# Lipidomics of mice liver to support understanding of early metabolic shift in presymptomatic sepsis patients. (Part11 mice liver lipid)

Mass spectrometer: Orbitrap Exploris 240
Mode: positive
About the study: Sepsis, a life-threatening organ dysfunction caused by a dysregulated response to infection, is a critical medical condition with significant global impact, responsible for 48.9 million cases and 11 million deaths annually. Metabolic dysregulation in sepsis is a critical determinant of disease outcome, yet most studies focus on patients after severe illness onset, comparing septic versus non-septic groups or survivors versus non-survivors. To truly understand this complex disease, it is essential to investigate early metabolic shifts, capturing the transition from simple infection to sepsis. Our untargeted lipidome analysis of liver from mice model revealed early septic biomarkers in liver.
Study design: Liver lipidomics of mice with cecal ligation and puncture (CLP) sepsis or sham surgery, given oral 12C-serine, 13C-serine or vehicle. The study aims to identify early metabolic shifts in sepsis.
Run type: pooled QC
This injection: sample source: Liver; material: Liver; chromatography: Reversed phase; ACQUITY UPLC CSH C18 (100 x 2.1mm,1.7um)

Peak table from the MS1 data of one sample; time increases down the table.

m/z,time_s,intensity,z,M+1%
707.500,812,1.6e6,-,-
1284.276,812,1.5e6,1,124
1391.189,812,9.8e5,-,-
1444.255,812,8.9e5,-,-
1340.334,812,6.5e5,1,127
1043.226,812,6.3e5,-,-
684.203,812,4.1e5,-,-
1059.256,814,5.0e6,1,97
1058.255,814,4.6e6,-,-
967.187,814,4.2e6,-,-
990.241,814,2.8e6,-,-
909.279,814,2.8e6,1,82
908.275,814,2.7e6,-,-
877.160,814,1.6e6,-,-
241.583,814,1.1e6,-,-
889.233,814,3.5e6,1,81
1007.343,814,2.3e6,-,-
993.331,814,1.4e6,-,-
894.298,815,5.5e6,-,-
892.297,815,5.5e6,-,-
308.026,815,2.7e6,-,-
1207.295,815,1.6e6,-,-
266.999,815,1.5e6,-,-
286.009,815,1.0e6,-,-
1172.341,816,5.5e6,-,-
1148.109,816,4.9e6,-,-
1115.284,816,4.0e6,-,-
1370.363,816,3.6e6,1,104
1131.306,816,3.4e6,1,101
225.043,816,3.2e6,-,-
429.089,816,3.1e6,-,-
286.587,816,2.9e6,-,-
286.837,816,2.6e6,-,-
814.638,816,2.5e6,-,-
286.576,816,2.3e6,-,-
371.101,816,2.3e6,-,-
287.086,816,2.2e6,-,-
287.336,816,2.2e6,-,-
300.062,816,1.7e6,-,-
287.585,816,1.7e6,-,-
